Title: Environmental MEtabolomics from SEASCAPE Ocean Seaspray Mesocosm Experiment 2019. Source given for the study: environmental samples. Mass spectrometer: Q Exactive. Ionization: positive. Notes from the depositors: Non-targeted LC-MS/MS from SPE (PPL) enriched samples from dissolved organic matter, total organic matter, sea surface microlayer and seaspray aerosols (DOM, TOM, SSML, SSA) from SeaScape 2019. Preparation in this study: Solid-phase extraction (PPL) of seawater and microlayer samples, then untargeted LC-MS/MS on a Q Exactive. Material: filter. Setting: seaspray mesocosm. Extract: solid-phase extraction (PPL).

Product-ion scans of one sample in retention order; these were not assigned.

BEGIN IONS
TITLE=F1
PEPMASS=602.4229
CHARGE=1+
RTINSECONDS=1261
602.4231 100
570.3918 6
518.7775 5
411.4373 5
397.2900 7
396.3057 7
382.2894 13
372.0686 5
310.1681 5
205.9821 5
200.1026 4
189.7844 4
124.8941 4
121.8522 4
112.0348 5
111.9540 4
END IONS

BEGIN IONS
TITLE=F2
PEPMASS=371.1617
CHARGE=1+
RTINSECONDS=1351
371.1636 100
329.1930 17
312.0064 3
286.1607 3
285.0061 3
250.2994 3
226.1214 4
216.1586 3
212.0537 3
179.2165 3
80.0532 3
75.0969 3
61.9094 3
END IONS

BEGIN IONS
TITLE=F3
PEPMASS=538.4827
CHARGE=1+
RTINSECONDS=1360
468.2369 54
467.2383 7
398.1589 100
397.1552 43
328.0807 97
327.0774 90
219.1740 35
71.0852 12
END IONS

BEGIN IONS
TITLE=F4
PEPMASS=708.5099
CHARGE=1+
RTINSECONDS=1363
551.3259 20
495.2645 100
439.2023 36
383.1386 6
END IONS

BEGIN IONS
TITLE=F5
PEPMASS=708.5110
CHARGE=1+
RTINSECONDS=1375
551.3272 26
495.2643 100
439.2025 35
383.1396 8
227.2000 44
END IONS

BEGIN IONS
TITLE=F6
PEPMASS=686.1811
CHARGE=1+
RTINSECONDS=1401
607.7308 7
527.1428 5
468.7069 5
393.0912 4
380.7037 4
359.0297 23
355.0701 40
344.9758 5
303.0174 15
299.0611 100
286.9882 7
285.0085 27
281.0493 10
268.9752 11
268.7708 6
247.1389 5
227.0208 15
225.0427 60
223.0631 44
167.0536 6
114.9793 6
91.0570 28
END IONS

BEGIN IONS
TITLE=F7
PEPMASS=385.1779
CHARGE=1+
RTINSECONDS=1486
385.1781 100
370.7317 3
345.8095 3
312.2095 3
295.8562 3
260.7224 3
73.9074 3
62.0387 2
END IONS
